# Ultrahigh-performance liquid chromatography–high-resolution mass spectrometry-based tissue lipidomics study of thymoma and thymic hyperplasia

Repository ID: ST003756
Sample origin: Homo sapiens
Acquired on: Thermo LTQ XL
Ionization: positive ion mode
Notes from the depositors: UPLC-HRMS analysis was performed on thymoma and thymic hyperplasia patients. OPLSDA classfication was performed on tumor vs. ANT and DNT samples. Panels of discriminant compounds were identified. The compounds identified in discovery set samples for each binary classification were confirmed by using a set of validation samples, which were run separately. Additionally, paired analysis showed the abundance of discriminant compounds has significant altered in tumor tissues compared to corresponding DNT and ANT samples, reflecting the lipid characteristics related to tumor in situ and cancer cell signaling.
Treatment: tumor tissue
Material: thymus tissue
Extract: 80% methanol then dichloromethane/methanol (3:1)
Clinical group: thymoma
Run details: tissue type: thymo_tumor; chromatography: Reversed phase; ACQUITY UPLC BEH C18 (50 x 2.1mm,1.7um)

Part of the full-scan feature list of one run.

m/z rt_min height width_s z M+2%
812.595 6.44 3.5e4 18 - -
202.149 6.44 2.7e4 14 - -
429.329 6.44 2.5e4 7 - -
782.331 6.44 2.5e4 12 2 -
782.263 6.44 2.1e4 18 - -
768.590 6.44 1.6e4 19 - -
183.141 6.44 1.5e4 23 - -
768.562 6.44 1.3e4 14 - -
742.537 6.44 1.3e4 5 - -
786.579 6.45 7.4e4 19 1 -
782.462 6.45 7.0e4 19 - -
782.730 6.45 4.0e4 13 - -
820.523 6.45 3.6e4 18 - -
809.639 6.45 2.4e4 10 - -
762.046 6.45 2.3e4 11 - -
755.554 6.45 2.3e4 7 - -
898.537 6.45 2.2e4 12 - -
965.986 6.45 2.2e4 7 - -
809.518 6.45 2.1e4 8 - -
783.823 6.45 1.9e4 9 - -
782.204 6.45 1.9e4 8 - -
866.521 6.45 1.7e4 16 - -
754.537 6.45 1.7e4 17 - -
742.574 6.45 1.6e4 21 - -
755.607 6.45 1.5e4 11 - -
202.400 6.45 1.4e4 18 - -
782.520 6.47 9.2e4 18 - -
929.593 6.47 7.2e4 13 1 -
790.593 6.47 4.5e4 4 - -
732.590 6.47 4.3e4 15 - -
782.427 6.47 3.8e4 18 1 -
754.576 6.47 2.6e4 8 - -
782.843 6.47 1.9e4 11 - -
782.270 6.47 1.8e4 10 - -
782.999 6.47 1.3e4 8 3 -
315.427 6.47 1.2e4 4 - -
884.617 6.47 1.2e4 9 - -
200.141 6.48 4.3e4 5 - -
703.509 6.48 3.6e4 10 - -
783.698 6.48 2.8e4 21 - -
782.353 6.48 2.7e4 7 3 -
782.813 6.48 2.4e4 15 - -
818.604 6.48 2.4e4 17 - -
831.569 6.48 1.8e4 16 - -
808.622 6.50 8.9e4 17 1 -
704.555 6.50 7.4e4 6 - -
732.532 6.50 6.3e4 18 1 -
809.559 6.50 5.3e4 15 - -
733.580 6.50 2.7e4 16 - -
808.529 6.50 2.7e4 21 1 -
170.066 6.50 2.0e4 6 - -
618.233 6.50 1.5e4 4 - -
903.582 6.50 1.2e4 8 - -
782.394 6.51 3.7e4 16 - -
808.477 6.51 2.9e4 11 - -
783.689 6.51 2.7e4 17 - -
661.528 6.51 1.8e4 10 - -
783.160 6.51 1.2e4 7 - -
782.630 6.53 1.1e5 16 - -
783.614 6.53 1.0e5 15 - -
783.645 6.53 5.7e4 6 - -
808.515 6.53 5.2e4 12 1 -
782.780 6.53 3.0e4 16 - -
732.611 6.53 2.8e4 11 - -
732.622 6.53 2.3e4 9 - -
808.692 6.53 2.2e4 13 - -
125.986 6.53 1.6e4 10 - -
783.715 6.53 1.6e4 8 - -
876.558 6.53 1.4e4 11 - -
704.512 6.53 1.4e4 6 - -
780.559 6.54 2.1e4 11 - -
174.160 6.54 1.4e4 11 - -
808.631 6.56 6.2e4 6 - -
792.542 6.56 4.4e4 18 - -
808.669 6.56 3.4e4 9 - -
830.565 6.56 2.9e4 14 - -
429.334 6.56 2.6e4 6 - -
809.510 6.56 2.2e4 5 - -
429.405 6.56 1.6e4 18 - -
750.565 6.56 1.5e4 17 - -
808.456 6.57 1.9e4 12 - -
192.610 6.57 1.7e4 12 - -
816.551 6.57 1.6e4 27 - -
274.275 6.57 1.3e4 13 - -
200.143 6.59 4.8e4 5 - -
783.526 6.59 2.5e4 5 - -
732.510 6.59 1.7e4 8 - -
780.551 6.60 9.2e4 18 - -
785.606 6.60 4.6e4 6 - -
198.359 6.60 1.2e4 11 - -
198.278 6.61 6.1e4 18 - -
758.717 6.61 5.3e4 23 1 -
817.591 6.61 4.4e4 22 - -
759.411 6.61 2.5e4 13 - -
759.174 6.61 1.6e4 7 - -
757.564 6.61 1.4e4 8 - -
283.645 6.61 1.2e4 25 - -
758.661 6.63 9.6e4 17 1 -
762.580 6.63 7.8e4 19 - -
758.428 6.63 5.5e4 18 - -
758.870 6.63 3.3e4 15 2 -
168.573 6.63 3.0e4 13 - -
812.542 6.63 2.8e4 27 - -
761.005 6.63 2.6e4 17 - -
759.363 6.63 2.1e4 15 3 -
758.229 6.63 1.9e4 17 - -
794.568 6.63 1.7e4 12 - -
142.026 6.63 1.3e4 9 - -
190.146 6.63 1.3e4 18 - -
781.621 6.63 1.2e4 9 - -
758.487 6.64 8.9e4 19 1 -
189.770 6.64 3.0e4 17 - -
758.349 6.64 2.8e4 16 3 -
796.523 6.64 2.8e4 20 - -
758.200 6.64 2.2e4 16 - -
758.293 6.64 2.0e4 11 1 -
759.035 6.64 1.8e4 11 3 -
769.559 6.64 1.7e4 15 - -
758.105 6.64 1.5e4 6 - -
744.555 6.64 1.4e4 40 - -
777.543 6.64 1.4e4 20 - -
759.129 6.64 1.3e4 6 - -
200.140 6.66 4.8e4 9 - -
168.462 6.66 4.1e4 8 - -
758.784 6.66 4.0e4 18 1 -
758.774 6.66 3.8e4 8 - -
759.468 6.66 3.7e4 20 - -
758.362 6.66 3.6e4 6 3 -
758.373 6.66 3.5e4 19 2 -
759.732 6.66 2.6e4 18 - -
758.830 6.66 2.6e4 4 - -
758.244 6.66 2.0e4 7 - -
759.189 6.66 1.9e4 7 - -
759.804 6.66 1.8e4 18 - -
764.676 6.66 1.5e4 19 - -
757.572 6.66 1.5e4 17 - -
789.541 6.66 1.4e4 13 - -
1141.909 6.66 1.3e4 5 - -
758.147 6.66 1.1e4 5 - -
190.823 6.66 1.1e4 13 - -
759.535 6.67 1.2e5 17 - -
283.742 6.67 1.0e5 72 - -
189.645 6.67 8.9e4 24 - -
816.588 6.67 7.4e4 28 - -
189.896 6.67 4.2e4 22 - -
782.642 6.67 4.1e4 11 - -
808.543 6.67 3.2e4 13 - -
800.552 6.67 3.1e4 13 - -
759.420 6.67 3.0e4 10 - -
429.343 6.67 2.9e4 12 - -
758.191 6.67 2.3e4 4 - -
837.608 6.67 2.3e4 22 - -
759.258 6.67 2.2e4 11 - -
759.712 6.67 2.1e4 18 - -
759.886 6.67 1.9e4 5 - -
758.995 6.67 1.9e4 18 3 -
752.543 6.67 1.7e4 20 - -
1173.848 6.67 1.5e4 5 - -
758.131 6.67 1.5e4 14 - -
759.964 6.67 1.4e4 6 2 -
509.503 6.67 1.4e4 18 - -
822.589 6.67 1.4e4 13 - -
759.040 6.67 1.4e4 6 - -
1142.296 6.67 1.3e4 7 - -
320.976 6.67 1.2e4 6 - -
761.395 6.67 1.2e4 6 - -
719.598 6.67 1.1e4 8 - -
781.554 6.69 5.2e4 10 - -
797.527 6.69 1.8e4 20 - -
710.513 6.69 1.6e4 21 - -
682.559 6.69 1.4e4 11 - -
758.678 6.70 9.3e4 13 1 17
820.584 6.70 9.0e4 20 - -
785.547 6.70 3.9e4 8 - -
758.324 6.70 3.5e4 10 2 -
758.812 6.70 3.4e4 15 - -
836.564 6.70 3.4e4 15 - -
758.935 6.70 2.5e4 12 1 -
758.298 6.70 2.2e4 17 2 -
758.458 6.72 6.3e4 23 1 18
783.550 6.72 4.0e4 8 - -
760.617 6.72 3.7e4 17 - -
273.494 6.72 2.7e4 34 - -
966.016 6.72 2.4e4 4 - -
618.251 6.72 1.5e4 4 - -
315.436 6.72 1.5e4 4 - -
759.319 6.72 1.5e4 13 2 -
241.507 6.72 1.5e4 11 - -
758.221 6.72 1.4e4 11 - -
760.424 6.72 1.3e4 6 - -
758.271 6.73 3.0e4 15 1 -
758.851 6.73 2.9e4 13 - -
784.462 6.73 2.2e4 10 - -
778.045 6.73 1.6e4 9 - -
171.464 6.73 1.2e4 11 - -
200.091 6.73 1.1e4 11 - -
758.480 6.75 9.3e4 12 1 -
198.280 6.75 6.7e4 11 - -
758.710 6.75 5.7e4 18 - -
758.437 6.75 5.1e4 25 - -
758.392 6.75 4.2e4 8 3 -
758.743 6.75 3.7e4 13 - -
874.536 6.75 2.5e4 18 - -
759.400 6.75 2.2e4 14 1 -
784.400 6.75 2.1e4 8 3 -
732.591 6.75 1.9e4 7 - -
758.211 6.75 1.8e4 15 - -
198.200 6.75 1.5e4 11 - -
294.577 6.75 1.1e4 9 - -
784.674 6.76 3.3e4 7 - -
758.243 6.76 2.1e4 11 1 -
758.255 6.76 2.0e4 18 - -
192.856 6.76 2.0e4 21 - -
198.362 6.76 1.3e4 11 - -
785.692 6.76 1.1e4 4 - -
758.693 6.78 5.9e4 22 - -
759.756 6.78 2.0e4 12 - -
758.972 6.78 1.5e4 13 - -
821.587 6.79 5.9e4 19 - -
758.284 6.79 2.4e4 17 - -
724.528 6.79 1.4e4 7 - -
760.700 6.79 1.3e4 11 - -
758.652 6.80 1.2e5 21 1 -
759.510 6.80 7.7e4 25 - -
758.445 6.80 5.4e4 20 1 -
758.700 6.80 5.1e4 18 - -
200.140 6.80 4.1e4 6 - -
760.626 6.80 2.5e4 8 - -
785.510 6.80 2.4e4 12 - -
784.733 6.80 2.3e4 11 - -
966.033 6.80 2.2e4 5 - -
758.922 6.80 2.0e4 20 2 -
718.539 6.80 1.8e4 4 - -
776.579 6.80 1.5e4 6 - -
760.489 6.80 1.4e4 6 - -
241.511 6.80 1.4e4 5 - -
760.966 6.80 1.2e4 5 3 -
758.473 6.82 5.7e4 16 - -
759.737 6.82 1.9e4 9 - -
842.521 6.82 1.8e4 24 - -
784.380 6.82 1.7e4 7 - -
759.376 6.82 1.4e4 10 - -
770.063 6.82 1.3e4 4 - -
759.133 6.82 1.2e4 4 3 -
198.284 6.83 6.0e4 7 - -
200.142 6.83 4.6e4 17 - -
429.350 6.83 2.7e4 5 - -
760.524 6.83 2.3e4 11 - -
784.444 6.83 2.0e4 11 - -
822.541 6.83 1.6e4 4 - -
618.264 6.83 1.6e4 9 - -
736.586 6.83 1.5e4 23 - -
759.010 6.83 1.5e4 6 - -
758.906 6.83 1.4e4 14 - -
171.352 6.83 1.3e4 11 - -
846.545 6.83 1.2e4 9 - -
283.839 6.83 1.2e4 27 - -
759.665 6.85 3.4e4 9 - -
792.608 6.85 3.4e4 11 - -
784.466 6.85 2.5e4 37 - -
705.556 6.85 2.1e4 10 - -
758.949 6.85 1.4e4 10 2 -
758.998 6.85 1.4e4 6 - -
689.559 6.85 1.3e4 11 - -
632.525 6.85 1.3e4 7 - -
760.709 6.85 1.2e4 11 - -
760.814 6.85 1.1e4 6 2 -
705.617 6.86 4.2e4 17 - -
705.564 6.86 4.0e4 19 - -
808.551 6.86 3.8e4 4 - -
705.626 6.86 3.0e4 9 - -
703.547 6.86 1.9e4 16 - -
783.540 6.86 1.8e4 8 - -
758.316 6.86 1.7e4 10 - -
758.273 6.86 1.4e4 12 - -
315.443 6.86 1.4e4 9 - -
198.366 6.86 1.3e4 15 - -
758.527 6.88 1.2e5 15 - -
759.654 6.88 3.5e4 9 - -
785.516 6.88 2.4e4 6 1 -
862.557 6.88 1.7e4 18 - -
786.636 6.88 1.3e4 5 - -
784.533 6.89 6.1e4 19 - -
429.356 6.89 2.3e4 12 - -
705.647 6.89 1.4e4 7 - -
909.544 6.89 1.4e4 26 - -
842.606 6.89 1.3e4 11 - -
198.204 6.89 1.2e4 4 - -
524.641 6.89 1.1e4 8 - -
758.233 6.89 1.1e4 11 - -
241.513 6.89 1.1e4 4 - -
888.569 6.91 3.4e4 5 - -
125.986 6.91 1.5e4 26 - -
784.340 6.91 1.4e4 10 - -
957.527 6.91 1.3e4 4 - -
786.569 6.92 2.1e4 19 - -
690.507 6.92 2.1e4 21 - -
966.047 6.92 1.7e4 5 - -
781.564 6.92 1.5e4 5 - -
187.126 6.92 1.1e4 11 - -
760.507 6.92 1.1e4 12 - -
784.667 6.94 4.3e4 11 - -
200.144 6.94 3.9e4 13 - -
627.534 6.94 3.9e4 15 - -
758.694 6.94 3.3e4 9 - -
932.622 6.94 2.0e4 18 - -
618.273 6.94 1.3e4 5 - -
784.804 6.94 1.3e4 6 - -
315.448 6.94 1.1e4 5 - -
690.543 6.95 1.0e5 19 - -
524.503 6.95 5.1e4 9 1 -
184.170 6.95 1.3e4 10 - -
784.389 6.95 1.3e4 9 - -
889.570 6.95 1.1e4 7 - -
718.541 6.95 1.1e4 8 - -
705.569 6.97 3.1e4 6 - -
904.638 6.97 2.4e4 11 - -
781.622 6.97 1.4e4 13 - -
786.620 6.98 2.8e4 17 - -
759.644 6.98 2.8e4 11 - -
770.569 6.98 1.6e4 9 - -
786.626 6.98 1.5e4 9 - -
930.605 7.00 6.2e4 23 1 -
887.563 7.00 4.3e4 13 - -
200.146 7.00 2.9e4 5 - -
628.538 7.00 1.8e4 16 - -
821.612 7.00 1.4e4 19 - -
691.547 7.01 4.6e4 17 - -
904.627 7.01 2.9e4 19 - -
732.530 7.01 1.2e4 8 - -
768.607 7.02 2.1e4 9 - -
705.624 7.02 2.1e4 10 - -
758.730 7.02 1.6e4 12 - -
809.557 7.02 1.4e4 7 - -
785.465 7.02 1.1e4 11 - -
198.282 7.04 4.8e4 5 - -
116.070 7.04 2.9e4 51 - -
720.593 7.04 1.6e4 9 - -
785.484 7.04 1.5e4 11 - -
766.652 7.05 2.1e4 5 - -
762.586 7.07 1.9e4 13 - -
784.778 7.07 1.6e4 11 1 -
784.784 7.07 1.5e4 18 - -
200.140 7.08 3.6e4 6 - -
808.551 7.08 1.6e4 20 - -
785.698 7.08 1.6e4 10 - -
784.511 7.10 5.5e4 11 1 -
784.743 7.10 2.0e4 12 - -
200.136 7.11 1.3e4 26 - -
784.338 7.11 1.2e4 15 - -
189.102 7.11 1.2e4 7 - -
748.499 7.13 3.1e4 11 - -
793.613 7.13 2.9e4 11 - -
888.570 7.13 1.6e4 20 - -
905.630 7.13 1.6e4 18 - -
797.604 7.13 1.2e4 5 - -
241.523 7.13 1.1e4 19 - -
845.624 7.13 1.1e4 11 - -
785.539 7.14 3.6e4 14 - -
196.149 7.14 3.6e4 44 - -
766.630 7.14 2.8e4 6 - -
717.612 7.14 1.5e4 10 - -
785.717 7.14 1.4e4 15 - -
784.484 7.16 3.5e4 35 - -
784.498 7.16 3.1e4 16 - -
784.702 7.16 3.0e4 31 - -
766.705 7.16 1.2e4 9 - -
766.691 7.16 1.1e4 11 - -
784.453 7.17 2.9e4 14 - -
784.382 7.17 1.9e4 5 3 -
770.510 7.17 1.1e4 22 - -
776.550 7.19 7.6e4 20 - -
784.668 7.19 5.1e4 13 - -
198.281 7.19 5.0e4 15 - -
785.521 7.19 3.2e4 41 - -
784.475 7.19 3.1e4 37 - -
784.693 7.19 3.1e4 40 1 -
766.655 7.19 2.6e4 14 - -
770.586 7.19 2.3e4 18 - -
766.468 7.19 1.4e4 10 - -
315.462 7.19 1.2e4 13 - -
784.283 7.19 1.1e4 11 - -
766.606 7.20 8.5e4 12 1 -
810.562 7.20 4.0e4 11 - -
748.505 7.20 2.8e4 9 1 -
811.643 7.20 2.2e4 20 - -
786.627 7.20 2.1e4 19 - -
196.400 7.20 1.8e4 43 - -
792.625 7.20 1.7e4 6 - -
749.583 7.20 1.1e4 15 - -
200.141 7.22 3.2e4 10 - -
250.956 7.22 1.2e4 31 - -
778.538 7.23 3.1e4 19 1 -
429.375 7.23 2.2e4 17 - -
886.579 7.23 2.1e4 10 - -
766.481 7.23 2.0e4 22 - -
191.646 7.23 1.9e4 24 - -
784.872 7.23 1.2e4 12 - -
748.599 7.23 1.2e4 8 - -
767.499 7.23 1.1e4 10 - -
